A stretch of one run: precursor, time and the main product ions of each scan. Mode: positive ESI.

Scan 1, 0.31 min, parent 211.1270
{[70.0313,89%]  [72.0117,10%]  [86.0658,24%]  [91.0232,9%]  [98.0306,100%]  [99.0360,6%]  [105.0392,8%]  [114.0644,42%]  [126.0530,11%]  [127.0614,16%]  [138.1035,80%]  [139.0628,6%]  [139.1071,8%]  [153.0422,18%]  [154.0507,86%]  [155.0542,7%]  [155.1326,26%]  [166.0037,7%]  [166.1011,11%]  [183.1293,45%]  [209.1077,6%]  [211.1268,85%]}

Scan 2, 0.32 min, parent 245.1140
{[70.0320,19%]  [91.0244,3%]  [93.0393,3%]  [98.0307,31%]  [103.0251,9%]  [105.0409,17%]  [111.9981,4%]  [120.0540,100%]  [121.0579,9%]  [130.0427,3%]  [153.0431,10%]  [154.0508,75%]  [155.0532,8%]  [172.0917,16%]  [198.0474,4%]  [217.1170,8%]  [245.1138,9%]}

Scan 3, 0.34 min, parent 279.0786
{[92.0188,31%]  [95.0309,6%]  [105.0426,4%]  [108.0164,67%]  [122.0449,9%]  [123.0523,5%]  [124.0608,100%]  [125.0452,3%]  [125.0655,7%]  [155.0402,4%]  [155.9894,29%]  [156.9914,4%]  [186.0145,21%]  [196.0680,3%]  [204.0258,38%]  [205.0282,4%]  [213.0967,19%]  [231.0765,8%]  [249.0889,8%]  [259.0725,10%]  [277.0851,45%]  [279.0795,7%]}

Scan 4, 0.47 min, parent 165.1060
{[79.0216,13%]  [84.9292,22%]  [93.0398,6%]  [95.0195,100%]  [96.0228,7%]  [105.0430,6%]  [109.0371,16%]  [119.0596,5%]  [124.0609,11%]  [165.1035,9%]}

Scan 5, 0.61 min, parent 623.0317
{[269.9248,4%]  [289.9314,6%]  [290.9152,4%]  [331.9446,11%]  [351.9513,8%]  [353.9463,4%]  [373.9587,4%]  [393.9637,18%]  [413.9706,12%]  [415.9673,12%]  [455.9831,16%]  [457.9798,6%]  [475.9889,19%]  [477.9857,33%]  [478.9834,4%]  [540.0042,87%]  [541.0067,10%]  [558.0158,30%]  [623.0317,100%]}

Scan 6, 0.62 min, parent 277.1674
{[81.0377,11%]  [84.9278,7%]  [105.0392,7%]  [109.0376,22%]  [111.0156,5%]  [125.0343,8%]  [137.0352,100%]  [138.0399,8%]  [149.0756,6%]  [151.0536,7%]  [156.0716,6%]  [161.0761,7%]  [161.1092,8%]  [173.0869,6%]  [201.0296,27%]  [202.0366,7%]  [219.0390,12%]  [220.0425,5%]  [230.0802,5%]}

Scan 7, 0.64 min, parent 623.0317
{[269.9234,4%]  [289.9310,6%]  [290.9155,4%]  [331.9443,9%]  [333.9400,4%]  [351.9507,7%]  [393.9640,18%]  [413.9716,12%]  [415.9655,11%]  [455.9828,16%]  [457.9801,6%]  [475.9898,17%]  [477.9855,32%]  [478.9837,4%]  [540.0040,82%]  [541.0065,9%]  [558.0149,25%]  [623.0318,100%]}

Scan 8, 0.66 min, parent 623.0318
{[269.9242,4%]  [287.9357,4%]  [289.9314,6%]  [290.9158,4%]  [331.9439,10%]  [351.9520,8%]  [353.9472,4%]  [373.9576,4%]  [393.9641,22%]  [395.9614,3%]  [413.9715,13%]  [415.9658,11%]  [455.9829,18%]  [457.9796,5%]  [475.9902,19%]  [477.9858,34%]  [540.0046,88%]  [541.0066,10%]  [558.0153,29%]  [623.0316,100%]}

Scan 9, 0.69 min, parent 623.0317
{[287.9357,4%]  [289.9315,6%]  [290.9158,4%]  [329.9480,3%]  [331.9445,10%]  [333.9392,4%]  [351.9521,8%]  [353.9468,4%]  [373.9573,4%]  [393.9641,20%]  [395.9615,3%]  [413.9705,13%]  [415.9663,11%]  [455.9832,17%]  [457.9795,5%]  [475.9898,19%]  [477.9861,32%]  [478.9829,4%]  [540.0038,83%]  [541.0063,10%]  [558.0154,29%]  [623.0316,100%]}

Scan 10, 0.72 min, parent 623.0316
{[269.9239,4%]  [289.9318,6%]  [290.9167,4%]  [291.9265,4%]  [329.9490,4%]  [331.9443,12%]  [351.9521,8%]  [353.9478,4%]  [373.9558,4%]  [393.9644,21%]  [395.9586,4%]  [413.9714,13%]  [415.9670,12%]  [455.9834,19%]  [457.9797,6%]  [475.9897,20%]  [477.9858,35%]  [478.9859,4%]  [540.0043,91%]  [541.0073,10%]  [558.0156,28%]  [623.0315,100%]}

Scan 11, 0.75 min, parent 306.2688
{[120.0528,3%]  [203.1245,18%]  [219.1581,100%]  [220.1616,16%]}

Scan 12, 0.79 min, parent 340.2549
{[105.0426,4%]  [203.1250,13%]  [204.1289,5%]  [219.1583,100%]  [220.1616,19%]}

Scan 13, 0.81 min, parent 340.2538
{[105.0418,6%]  [203.1254,12%]  [219.1573,100%]  [220.1599,11%]}

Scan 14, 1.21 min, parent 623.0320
{[289.9310,5%]  [290.9164,4%]  [331.9444,9%]  [351.9526,6%]  [353.9474,4%]  [393.9635,18%]  [413.9713,11%]  [415.9670,10%]  [455.9831,15%]  [457.9782,6%]  [475.9906,17%]  [477.9855,31%]  [478.9844,4%]  [540.0043,78%]  [541.0059,9%]  [558.0153,26%]  [623.0316,100%]}

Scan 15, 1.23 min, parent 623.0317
{[125.9656,4%]  [269.9247,4%]  [287.9358,4%]  [289.9312,5%]  [290.9155,4%]  [331.9439,10%]  [333.9407,4%]  [351.9512,6%]  [373.9571,4%]  [393.9638,19%]  [395.9597,4%]  [413.9704,12%]  [415.9664,12%]  [455.9827,16%]  [457.9785,6%]  [475.9889,20%]  [477.9856,33%]  [540.0044,83%]  [541.0068,10%]  [558.0156,27%]  [559.0194,4%]  [623.0317,100%]}

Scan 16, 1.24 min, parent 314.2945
{[100.0828,25%]  [142.1360,100%]  [143.1382,6%]  [174.8804,6%]  [202.1634,38%]  [203.1656,9%]  [211.9828,6%]  [270.9053,6%]}

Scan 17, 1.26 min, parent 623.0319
{[269.9250,4%]  [287.9347,4%]  [289.9323,7%]  [291.9275,4%]  [311.9365,4%]  [331.9445,11%]  [351.9522,7%]  [353.9468,5%]  [373.9562,4%]  [393.9639,22%]  [395.9596,4%]  [413.9712,13%]  [415.9664,13%]  [455.9831,17%]  [457.9801,5%]  [475.9899,20%]  [477.9853,34%]  [478.9838,4%]  [540.0044,89%]  [541.0070,9%]  [558.0151,29%]  [623.0314,100%]}

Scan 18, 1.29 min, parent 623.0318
{[289.9317,6%]  [291.9276,4%]  [331.9447,10%]  [333.9402,4%]  [351.9520,7%]  [353.9464,4%]  [373.9567,4%]  [393.9642,20%]  [395.9597,4%]  [413.9716,12%]  [415.9677,12%]  [455.9828,17%]  [457.9788,5%]  [475.9897,19%]  [477.9852,32%]  [540.0043,88%]  [541.0074,10%]  [558.0151,28%]  [623.0320,100%]}

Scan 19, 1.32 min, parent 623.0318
{[269.9244,4%]  [287.9352,4%]  [289.9309,7%]  [291.9257,4%]  [331.9446,11%]  [333.9394,4%]  [351.9519,8%]  [353.9461,5%]  [373.9575,4%]  [393.9639,20%]  [395.9597,4%]  [413.9716,13%]  [415.9681,13%]  [455.9835,18%]  [457.9792,5%]  [475.9904,22%]  [477.9857,34%]  [478.9849,4%]  [540.0043,89%]  [541.0083,10%]  [558.0151,29%]  [623.0322,100%]}

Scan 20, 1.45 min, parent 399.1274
{[109.0736,16%]  [115.9329,52%]  [133.9461,26%]  [280.0856,50%]  [295.1092,14%]  [296.1197,26%]  [298.0983,16%]  [307.0757,19%]  [308.0837,55%]  [309.0903,18%]  [323.1087,31%]  [324.0803,26%]  [325.0860,21%]  [326.0931,25%]  [335.0735,36%]  [339.1028,34%]  [340.1115,100%]  [341.1161,21%]  [352.0766,19%]  [353.0833,16%]  [367.0999,54%]  [368.1057,19%]}

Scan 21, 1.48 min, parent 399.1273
{[115.9321,27%]  [133.9444,24%]  [279.0781,25%]  [280.0890,40%]  [295.1126,19%]  [296.1194,37%]  [306.0675,15%]  [307.0748,29%]  [308.0826,51%]  [309.0901,18%]  [323.1078,25%]  [324.0784,31%]  [326.0952,42%]  [335.0701,29%]  [338.0956,25%]  [339.1010,35%]  [340.1118,100%]  [341.1170,24%]  [352.0764,16%]  [353.0814,18%]  [367.0998,81%]  [368.1026,22%]}

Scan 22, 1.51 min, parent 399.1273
{[115.9327,47%]  [133.9444,33%]  [278.0726,14%]  [279.0791,20%]  [280.0852,51%]  [281.0933,13%]  [291.1534,19%]  [295.1134,25%]  [296.1184,39%]  [307.0770,20%]  [308.0836,56%]  [309.0909,32%]  [323.1096,32%]  [324.0754,23%]  [326.0923,24%]  [335.0720,35%]  [339.1009,38%]  [340.1116,100%]  [341.1141,30%]  [353.0829,18%]  [367.1005,71%]  [368.1012,22%]}

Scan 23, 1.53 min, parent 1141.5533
{[126.0291,2%]  [252.1200,3%]  [295.1652,3%]  [321.1820,2%]  [349.1782,5%]  [597.2809,2%]  [663.3222,4%]  [668.3229,4%]  [696.3105,4%]  [765.3758,8%]  [766.3820,6%]  [793.3705,11%]  [794.3732,4%]  [890.4230,3%]  [1016.5063,5%]  [1017.5104,3%]  [1044.4951,7%]  [1045.4957,4%]  [1113.5566,36%]  [1114.5608,22%]  [1115.5681,8%]  [1141.5536,100%]}

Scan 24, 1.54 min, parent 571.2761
{[70.0319,15%]  [172.0916,27%]  [173.0938,7%]  [224.1217,11%]  [252.1199,12%]  [317.1197,11%]  [321.1822,100%]  [322.1839,27%]  [334.6517,6%]  [349.1784,78%]  [350.1797,15%]  [383.1819,11%]  [383.6870,8%]  [395.1646,9%]  [418.2399,44%]  [419.2388,11%]  [446.2373,17%]  [447.2307,8%]  [497.2177,20%]  [514.2380,12%]  [515.2936,8%]  [543.2903,9%]}

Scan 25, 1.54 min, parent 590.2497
{[70.0327,3%]  [402.1558,10%]  [402.6526,7%]  [403.1548,4%]  [450.6834,3%]  [484.1922,4%]  [485.1815,8%]  [485.6783,6%]  [527.7165,5%]  [532.7111,3%]  [533.7307,3%]  [567.2437,6%]  [567.7567,4%]  [568.2589,5%]  [569.2698,4%]  [576.2515,73%]  [576.7535,50%]  [577.2555,23%]  [577.7578,9%]  [578.2543,3%]  [578.7545,3%]  [590.2484,100%]}

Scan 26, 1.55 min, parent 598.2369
{[321.1808,15%]  [325.1336,8%]  [328.2116,6%]  [343.2148,9%]  [349.0851,7%]  [349.1773,10%]  [367.0988,7%]  [410.1443,83%]  [411.1472,27%]  [423.1582,7%]  [458.6746,8%]  [535.7136,14%]  [536.2134,9%]  [562.7280,7%]  [583.2474,6%]  [583.7478,8%]  [584.2376,100%]  [584.7414,96%]  [585.2403,42%]  [585.7346,13%]  [586.2345,8%]  [598.2322,25%]}

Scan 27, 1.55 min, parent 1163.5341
{[590.2501,5%]  [590.7480,5%]  [1135.5430,2%]  [1136.5333,1%]  [1142.5497,2%]  [1143.5703,3%]  [1160.5326,1%]  [1163.5353,100%]}

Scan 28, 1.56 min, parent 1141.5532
{[252.1210,4%]  [295.1647,5%]  [321.1835,4%]  [349.1791,7%]  [418.2380,4%]  [597.2858,3%]  [663.3258,4%]  [668.3194,5%]  [696.3132,4%]  [765.3757,10%]  [766.3776,5%]  [793.3726,10%]  [794.3704,4%]  [890.4202,4%]  [919.4529,4%]  [1016.5057,5%]  [1044.4944,7%]  [1045.5087,5%]  [1113.5590,39%]  [1114.5640,21%]  [1115.5618,8%]  [1141.5525,100%]}

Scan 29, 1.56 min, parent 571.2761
{[70.0315,23%]  [172.0911,33%]  [181.0774,5%]  [224.1240,12%]  [252.1191,21%]  [295.1670,7%]  [317.1205,15%]  [318.1231,5%]  [321.1823,100%]  [322.1868,20%]  [349.1782,60%]  [350.1826,20%]  [383.1848,12%]  [383.6835,8%]  [384.1882,5%]  [395.1650,7%]  [418.2397,42%]  [419.2433,9%]  [446.2357,16%]  [447.2357,5%]  [497.2147,16%]  [514.2451,13%]}

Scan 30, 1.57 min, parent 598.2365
{[70.0310,15%]  [321.1812,12%]  [325.1333,5%]  [349.0891,5%]  [349.1785,7%]  [351.1273,4%]  [367.0982,4%]  [410.1429,70%]  [411.1470,9%]  [419.1601,5%]  [457.6790,4%]  [535.7109,16%]  [540.7104,5%]  [558.0314,3%]  [562.7155,5%]  [583.2401,7%]  [583.7493,6%]  [584.2379,100%]  [584.7393,64%]  [585.2404,26%]  [585.7394,11%]  [598.2352,23%]}

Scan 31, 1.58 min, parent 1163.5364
{[576.2558,2%]  [590.2477,7%]  [590.7478,7%]  [591.2486,1%]  [598.2397,1%]  [1135.5247,3%]  [1136.5652,1%]  [1142.5502,2%]  [1143.5587,3%]  [1163.5356,100%]}

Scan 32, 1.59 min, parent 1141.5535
{[252.1201,4%]  [295.1648,3%]  [321.1829,4%]  [349.1793,6%]  [597.2874,3%]  [663.3262,4%]  [668.3190,5%]  [696.3174,3%]  [765.3746,11%]  [766.3789,5%]  [793.3696,10%]  [794.3743,5%]  [890.4295,3%]  [1016.5029,5%]  [1017.5072,3%]  [1044.5061,6%]  [1045.5079,3%]  [1113.5593,33%]  [1114.5641,20%]  [1115.5579,9%]  [1116.5725,3%]  [1141.5538,100%]}

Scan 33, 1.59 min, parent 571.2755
{[70.0314,21%]  [155.0597,7%]  [172.0923,33%]  [224.1227,13%]  [252.1214,12%]  [317.1187,17%]  [321.1816,100%]  [322.1864,20%]  [334.6518,5%]  [349.1780,71%]  [350.1797,19%]  [383.1787,9%]  [383.6829,10%]  [395.1635,12%]  [418.2395,43%]  [419.2429,9%]  [446.2312,12%]  [497.2137,14%]  [498.2198,7%]  [514.2405,7%]  [515.2546,5%]  [515.2977,8%]}

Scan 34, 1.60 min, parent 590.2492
{[402.1550,12%]  [402.6580,4%]  [450.6797,3%]  [485.1802,5%]  [520.2150,3%]  [527.7203,4%]  [528.2156,3%]  [532.7250,2%]  [533.7144,2%]  [541.7230,2%]  [567.2478,12%]  [567.7437,3%]  [568.7564,3%]  [569.2676,3%]  [569.7668,2%]  [576.2524,58%]  [576.7543,37%]  [577.2554,20%]  [577.7538,4%]  [578.2535,3%]  [583.2515,3%]  [590.2504,100%]}

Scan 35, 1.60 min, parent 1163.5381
{[590.2472,5%]  [590.7529,3%]  [591.2465,1%]  [1135.5476,2%]  [1141.5444,1%]  [1142.5454,2%]  [1143.5741,2%]  [1163.5361,100%]}

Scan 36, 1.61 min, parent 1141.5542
{[252.1208,3%]  [295.1654,4%]  [321.1831,4%]  [349.1810,8%]  [446.2354,3%]  [571.2604,3%]  [663.3253,3%]  [668.3175,4%]  [696.3179,4%]  [765.3764,10%]  [766.3781,4%]  [793.3697,11%]  [794.3749,5%]  [890.4238,3%]  [947.4423,2%]  [1016.5075,5%]  [1044.4943,5%]  [1113.5598,36%]  [1114.5642,23%]  [1115.5642,8%]  [1116.5688,3%]  [1141.5531,100%]}

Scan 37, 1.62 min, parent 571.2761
{[70.0310,19%]  [126.0285,7%]  [172.0907,31%]  [181.0778,10%]  [224.1232,14%]  [252.1218,18%]  [317.1199,17%]  [321.1826,100%]  [322.1857,28%]  [349.1782,79%]  [350.1838,18%]  [383.1800,14%]  [395.1655,9%]  [418.2400,42%]  [419.2430,9%]  [446.2357,16%]  [497.2168,23%]  [498.2187,9%]  [514.2439,15%]  [515.2475,7%]  [515.2932,8%]  [543.2940,7%]}

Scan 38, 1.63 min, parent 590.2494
{[70.0297,2%]  [363.1815,2%]  [402.1604,10%]  [402.6592,4%]  [403.1570,3%]  [450.6897,3%]  [474.1901,3%]  [527.7232,6%]  [528.2182,5%]  [533.7102,3%]  [559.0234,3%]  [567.2455,5%]  [567.7561,3%]  [568.2717,2%]  [569.2615,3%]  [576.2535,63%]  [576.7557,38%]  [577.2560,19%]  [577.7569,6%]  [579.2556,4%]  [587.0440,2%]  [590.2489,100%]}

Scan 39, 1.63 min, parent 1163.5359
{[576.2413,1%]  [590.2530,4%]  [590.7538,3%]  [591.2593,2%]  [1135.5381,2%]  [1136.5413,2%]  [1142.5598,2%]  [1143.5638,2%]  [1163.5356,100%]}

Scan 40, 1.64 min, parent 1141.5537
{[172.0915,3%]  [295.1634,4%]  [321.1815,5%]  [349.1786,8%]  [418.2396,4%]  [663.3344,3%]  [668.3188,5%]  [696.3162,3%]  [765.3809,11%]  [766.3802,6%]  [793.3705,12%]  [794.3690,5%]  [890.4182,4%]  [947.4492,3%]  [1016.5035,4%]  [1017.5162,3%]  [1044.4979,5%]  [1045.5073,5%]  [1113.5586,38%]  [1114.5630,23%]  [1115.5643,10%]  [1141.5543,100%]}

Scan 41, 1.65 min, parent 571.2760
{[70.0312,20%]  [172.0907,33%]  [181.0785,6%]  [224.1225,14%]  [252.1190,19%]  [317.1150,14%]  [321.1820,100%]  [322.1851,40%]  [334.6512,8%]  [335.1525,7%]  [349.1788,64%]  [350.1832,10%]  [383.1829,13%]  [395.1666,10%]  [418.2373,36%]  [419.2405,8%]  [446.2351,16%]  [447.2369,7%]  [449.2550,7%]  [497.2145,19%]  [514.2440,11%]  [515.2916,9%]}

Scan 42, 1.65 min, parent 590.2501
{[210.9484,4%]  [339.1547,4%]  [357.1591,4%]  [393.1534,5%]  [402.1560,14%]  [402.6630,9%]  [450.6787,5%]  [479.1967,4%]  [485.1764,7%]  [485.6839,5%]  [486.1820,6%]  [519.7076,4%]  [520.2098,4%]  [527.7159,8%]  [567.2474,8%]  [569.7652,4%]  [576.2532,73%]  [576.7560,37%]  [577.2496,12%]  [577.7517,6%]  [578.2573,6%]  [590.2489,100%]}

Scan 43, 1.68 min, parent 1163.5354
{[590.2484,3%]  [1163.5348,100%]}

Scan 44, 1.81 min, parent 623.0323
{[269.9233,4%]  [274.9197,3%]  [289.9308,6%]  [290.9158,4%]  [291.9272,3%]  [329.9497,4%]  [331.9443,10%]  [351.9525,8%]  [353.9469,4%]  [373.9586,4%]  [393.9639,21%]  [395.9603,4%]  [413.9712,12%]  [415.9666,12%]  [455.9828,16%]  [457.9789,5%]  [475.9899,19%]  [477.9859,33%]  [540.0043,85%]  [541.0080,9%]  [558.0156,27%]  [623.0319,100%]}

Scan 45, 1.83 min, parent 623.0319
{[269.9241,4%]  [287.9355,4%]  [289.9304,6%]  [290.9159,4%]  [329.9500,3%]  [331.9448,10%]  [351.9527,8%]  [353.9466,4%]  [373.9564,4%]  [393.9640,19%]  [395.9606,4%]  [413.9713,12%]  [415.9666,12%]  [455.9832,16%]  [457.9794,6%]  [475.9906,19%]  [477.9857,32%]  [540.0041,82%]  [541.0067,9%]  [558.0157,28%]  [623.0316,100%]}

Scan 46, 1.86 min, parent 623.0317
{[269.9232,3%]  [289.9321,6%]  [290.9164,4%]  [331.9442,10%]  [333.9380,3%]  [351.9518,7%]  [353.9471,4%]  [373.9582,4%]  [393.9645,20%]  [395.9605,4%]  [413.9713,12%]  [415.9667,12%]  [455.9825,17%]  [457.9776,6%]  [475.9905,17%]  [477.9855,32%]  [540.0042,81%]  [541.0067,10%]  [558.0153,27%]  [623.0317,100%]}

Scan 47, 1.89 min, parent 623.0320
{[125.9660,4%]  [269.9240,4%]  [289.9322,7%]  [329.9475,4%]  [331.9440,10%]  [333.9408,3%]  [351.9518,7%]  [353.9473,5%]  [393.9637,20%]  [395.9599,3%]  [413.9708,12%]  [415.9662,11%]  [455.9824,18%]  [457.9782,5%]  [475.9898,19%]  [477.9853,32%]  [478.9855,4%]  [540.0040,88%]  [541.0062,9%]  [558.0156,29%]  [623.0318,100%]}

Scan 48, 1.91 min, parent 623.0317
{[269.9232,4%]  [289.9310,6%]  [290.9158,4%]  [291.9279,4%]  [331.9449,10%]  [351.9513,8%]  [353.9467,4%]  [393.9636,19%]  [413.9711,12%]  [415.9672,11%]  [455.9840,16%]  [457.9794,5%]  [475.9903,18%]  [477.9865,33%]  [478.9832,4%]  [540.0043,87%]  [541.0075,10%]  [558.0148,28%]  [623.0320,100%]}

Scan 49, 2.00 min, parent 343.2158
{[105.0400,4%]  [137.0374,6%]  [296.2283,3%]  [343.2151,100%]}

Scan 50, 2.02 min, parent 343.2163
{[130.9762,4%]  [137.0356,7%]  [324.2211,5%]  [343.2155,100%]}

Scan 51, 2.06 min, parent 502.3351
{[114.1003,100%]  [115.1025,9%]  [160.1130,10%]  [357.1590,5%]  [502.3352,31%]}

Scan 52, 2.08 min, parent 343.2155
{[81.0365,2%]  [107.0571,2%]  [137.0338,4%]  [146.0771,2%]  [162.0669,2%]  [271.1897,6%]  [299.2205,3%]  [324.2237,2%]  [343.2154,100%]}

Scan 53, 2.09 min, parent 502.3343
{[114.1008,100%]  [115.1036,5%]  [160.1105,12%]  [408.8284,5%]  [502.3352,40%]}

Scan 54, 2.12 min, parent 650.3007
{[523.2014,2%]  [650.2991,100%]}

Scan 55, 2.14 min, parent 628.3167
{[134.0738,4%]  [206.1016,5%]  [209.0556,4%]  [216.0850,100%]  [217.0881,13%]  [226.0851,8%]  [234.0960,9%]  [244.1169,11%]  [245.1239,4%]  [282.1156,5%]  [339.1768,5%]  [413.2150,6%]  [625.0365,8%]}

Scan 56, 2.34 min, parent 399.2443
{[115.9327,72%]  [131.9509,11%]  [133.9453,100%]  [247.9180,10%]  [290.9785,13%]  [296.2864,40%]  [297.2945,10%]  [341.1320,12%]  [341.1670,11%]  [393.9637,21%]  [395.9645,12%]  [399.2441,22%]}

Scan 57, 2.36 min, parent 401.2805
{[115.9329,20%]  [117.9324,3%]  [133.9448,9%]  [134.9446,3%]  [151.9594,3%]  [247.9216,3%]  [296.2857,5%]  [331.9438,4%]  [381.2247,3%]  [395.9657,3%]  [399.2447,4%]  [401.2802,100%]}

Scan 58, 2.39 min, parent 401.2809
{[72.9038,4%]  [115.9336,19%]  [117.9339,3%]  [131.9525,2%]  [133.9463,15%]  [229.9089,3%]  [247.9198,3%]  [287.9373,4%]  [296.2819,9%]  [297.2893,3%]  [341.2090,3%]  [399.2395,4%]  [401.2809,100%]}

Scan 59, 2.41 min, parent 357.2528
{[79.0217,28%]  [82.0332,65%]  [91.0238,58%]  [93.0391,28%]  [96.9811,28%]  [98.9971,29%]  [105.0411,66%]  [117.0430,56%]  [119.0583,22%]  [131.0608,44%]  [134.0721,22%]  [137.0173,22%]  [139.0225,20%]  [140.0286,79%]  [145.0777,31%]  [148.0883,36%]  [152.0301,81%]  [166.0471,76%]  [181.0721,38%]  [260.1325,26%]  [328.1999,100%]  [357.2536,81%]}

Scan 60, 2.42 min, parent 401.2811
{[115.9323,19%]  [133.9451,12%]  [151.9577,3%]  [164.9603,3%]  [243.9238,2%]  [266.9155,3%]  [269.9269,4%]  [296.2816,5%]  [343.1470,3%]  [393.9611,4%]  [401.2801,100%]}

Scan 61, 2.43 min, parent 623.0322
{[269.9247,4%]  [289.9313,6%]  [331.9439,9%]  [333.9409,4%]  [351.9509,7%]  [353.9476,4%]  [393.9639,19%]  [413.9711,11%]  [415.9670,11%]  [455.9828,17%]  [457.9795,5%]  [475.9891,18%]  [477.9856,31%]  [540.0040,81%]  [541.0075,10%]  [558.0153,25%]  [623.0314,100%]}

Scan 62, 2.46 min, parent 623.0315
{[125.9657,4%]  [269.9248,4%]  [289.9306,7%]  [290.9154,4%]  [291.9265,4%]  [331.9442,11%]  [351.9514,7%]  [353.9463,5%]  [373.9543,4%]  [393.9640,21%]  [395.9597,4%]  [413.9707,12%]  [415.9668,13%]  [455.9833,19%]  [457.9783,6%]  [475.9892,20%]  [477.9850,36%]  [478.9850,4%]  [540.0045,87%]  [541.0066,11%]  [558.0153,30%]  [623.0321,100%]}

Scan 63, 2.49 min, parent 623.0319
{[289.9325,4%]  [331.9447,9%]  [351.9506,6%]  [353.9474,4%]  [393.9635,17%]  [413.9707,11%]  [415.9670,11%]  [455.9830,14%]  [457.9803,5%]  [475.9896,17%]  [477.9850,33%]  [540.0042,84%]  [541.0061,9%]  [558.0154,25%]  [623.0316,100%]}

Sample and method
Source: Moorena sp.
MS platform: impact HD
This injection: latitude and longitude as deposited: 14.28 S, 170.64 W; material: cyanobacterial biomass; setting: American Samoa; extract: dichloromethane-methanol (2:1)
Dataset: Moorena bouillonii extracts
